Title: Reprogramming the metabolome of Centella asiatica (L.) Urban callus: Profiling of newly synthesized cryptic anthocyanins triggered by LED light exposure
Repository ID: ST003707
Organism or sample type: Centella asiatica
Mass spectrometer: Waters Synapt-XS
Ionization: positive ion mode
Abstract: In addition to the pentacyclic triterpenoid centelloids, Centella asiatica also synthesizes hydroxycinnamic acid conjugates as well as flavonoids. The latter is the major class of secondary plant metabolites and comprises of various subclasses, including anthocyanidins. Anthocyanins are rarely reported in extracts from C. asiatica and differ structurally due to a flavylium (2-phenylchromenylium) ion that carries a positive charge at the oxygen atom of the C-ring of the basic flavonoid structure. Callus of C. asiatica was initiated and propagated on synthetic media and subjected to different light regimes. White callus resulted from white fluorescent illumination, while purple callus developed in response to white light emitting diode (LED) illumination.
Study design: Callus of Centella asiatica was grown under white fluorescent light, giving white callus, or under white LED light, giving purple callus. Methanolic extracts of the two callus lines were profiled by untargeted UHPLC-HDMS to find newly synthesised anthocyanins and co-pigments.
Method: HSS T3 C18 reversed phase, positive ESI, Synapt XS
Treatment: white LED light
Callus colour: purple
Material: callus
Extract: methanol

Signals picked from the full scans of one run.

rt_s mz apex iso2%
910 853.541 3.3e2 35
910 854.538 2.3e2 -
910 809.515 4.3e2 -
910 804.547 4.0e2 -
910 853.521 2.7e2 -
910 765.481 5.0e2 21
911 190.065 3.1e2 -
911 765.507 2.5e2 -
911 716.490 3.9e2 -
911 760.535 2.7e2 -
911 716.506 3.7e2 -
911 760.510 3.2e2 -
911 677.407 3.3e2 -
911 672.457 3.5e2 -
911 672.474 3.0e2 -
911 280.116 2.8e2 -
911 628.435 2.7e2 -
911 589.355 2.6e2 -
912 633.391 3.6e2 -
912 628.420 2.3e2 -
912 733.544 2.8e2 -
912 545.326 2.6e2 -
912 355.314 2.2e2 -
912 242.303 3.7e2 -
912 435.392 2.5e2 -
913 576.546 2.2e2 -
913 301.095 2.9e2 -
913 297.264 4.7e2 -
913 711.532 2.4e2 -
913 577.556 2.3e2 -
914 230.159 3.6e2 -
914 201.209 3.0e2 -
914 158.167 2.3e2 -
914 360.269 2.2e2 -
914 297.269 3.5e2 -
914 599.540 2.6e2 -
914 217.121 2.6e2 -
914 279.253 2.8e2 -
914 711.546 2.8e2 -
915 389.226 2.6e2 -
915 267.290 2.5e2 -
915 228.249 4.3e2 -
915 283.283 3.7e2 -
915 733.531 3.2e2 -
915 709.546 2.8e2 -
916 269.282 3.2e2 -
916 269.277 2.5e2 -
916 435.387 2.4e2 -
916 199.193 2.4e2 -
916 187.141 4.3e2 -
916 733.519 2.9e2 -
917 575.550 4.9e2 -
917 301.159 2.4e2 -
917 427.428 2.8e2 -
917 342.129 4.9e2 -
917 360.271 2.7e2 -
917 577.562 2.2e2 -
918 599.548 2.8e2 -
918 355.315 2.6e2 -
918 170.108 2.7e2 -
918 280.121 2.8e2 -
919 709.538 3.4e2 -
919 267.287 2.7e2 -
919 297.266 4.4e2 -
919 709.530 3.6e2 -
919 301.096 3.3e2 -
919 209.121 2.4e2 -
919 599.553 2.2e2 -
919 415.339 2.4e2 -
920 360.269 2.4e2 -
920 733.526 2.8e2 -
921 355.311 2.5e2 -
921 158.110 2.9e2 -
921 230.158 3.9e2 -
922 557.362 3.5e2 -
922 731.530 2.2e2 -
922 209.119 2.3e2 -
922 225.152 3.3e2 -
922 557.347 2.4e2 -
923 709.518 3.3e2 -
923 383.252 4.0e2 -
923 576.562 2.6e2 -
923 280.115 2.5e2 -
923 319.246 2.3e2 -
923 709.541 3.2e2 -
923 711.558 2.2e2 -
924 217.123 3.1e2 -
924 301.087 2.7e2 -
924 267.286 2.8e2 -
924 327.275 7.7e2 -
924 267.207 4.2e2 -
924 733.514 2.4e2 -
925 230.161 3.7e2 -
925 170.107 2.9e2 -
925 299.276 2.8e2 -
925 371.301 3.8e2 -
925 576.549 2.2e2 -
926 360.274 2.6e2 -
926 371.307 3.1e2 -
926 733.540 3.0e2 -
926 709.518 2.9e2 -
927 228.248 2.5e2 -
927 355.313 2.8e2 -
928 498.378 3.6e2 -
928 230.157 3.6e2 -
929 454.355 2.8e2 -
929 454.347 3.6e2 -
929 576.556 2.1e2 -
930 342.127 4.9e2 -
930 733.538 3.7e2 -
930 709.532 3.3e2 -
930 254.269 2.2e2 -
931 711.548 2.4e2 -
931 576.544 2.1e2 -
931 207.141 3.3e2 -
932 283.284 2.2e2 -
932 733.529 3.4e2 -
932 370.319 2.6e2 -
932 711.536 2.4e2 -
932 167.109 2.2e2 -
932 634.488 2.2e2 -
932 634.499 3.1e2 -
932 595.433 2.5e2 -
933 590.472 5.0e2 -
933 634.519 2.4e2 -
933 458.383 4.0e2 -
933 414.351 3.1e2 -
933 464.350 2.6e2 -
933 283.282 2.5e2 -
933 546.443 4.6e2 -
933 551.392 3.9e2 -
933 590.485 3.7e2 -
933 502.411 3.6e2 -
933 171.112 2.6e2 -
934 507.368 6.9e2 -
934 229.159 6.1e2 -
934 709.548 3.0e2 -
934 576.551 2.6e2 -
934 326.188 2.5e2 -
934 731.523 2.3e2 -
934 355.309 2.2e2 -
935 283.290 2.9e2 -
935 301.095 3.0e2 -
935 360.267 2.7e2 -
935 217.122 3.9e2 -
936 710.527 2.2e2 -
937 230.157 4.0e2 -
937 183.138 7.0e2 -
937 248.187 6.9e2 -
937 340.306 3.4e2 -
938 242.304 4.1e2 -
938 599.540 2.6e2 -
938 733.530 3.6e2 -
938 230.163 3.4e2 -
938 158.109 3.0e2 -
938 711.566 2.2e2 -
939 167.107 2.2e2 -
939 174.142 4.8e2 -
939 709.547 3.0e2 -
939 709.523 2.8e2 -
940 209.120 2.5e2 -
940 403.262 2.2e2 -
940 425.248 6.3e2 -
940 229.157 5.8e2 -
940 311.330 2.3e2 -
940 340.310 3.2e2 -
940 170.113 3.7e2 -
940 711.551 2.6e2 -
940 360.276 3.6e2 -
940 271.303 2.6e2 -
940 319.245 2.4e2 -
941 733.540 3.2e2 -
941 342.127 5.2e2 -
941 283.290 2.6e2 -
941 360.270 2.5e2 -
942 225.153 3.4e2 -
942 242.302 3.5e2 -
943 179.078 2.2e2 -
943 561.436 5.2e2 -
943 297.263 2.2e2 -
944 209.118 2.6e2 -
944 517.410 6.1e2 -
944 577.558 3.0e2 -
945 711.547 3.8e2 -
945 644.549 2.9e2 -
945 576.560 2.7e2 -
945 601.517 2.5e2 -
945 642.436 2.2e2 -
945 557.488 3.4e2 -
945 601.504 2.2e2 -
945 380.365 7.1e2 -
945 600.521 6.7e2 -
945 561.442 4.6e2 -
945 709.531 4.3e2 -
945 605.468 3.8e2 -
945 619.914 2.6e2 -
945 641.926 2.4e2 -
945 513.457 4.8e2 -
945 230.158 4.8e2 -
945 199.196 3.5e2 -
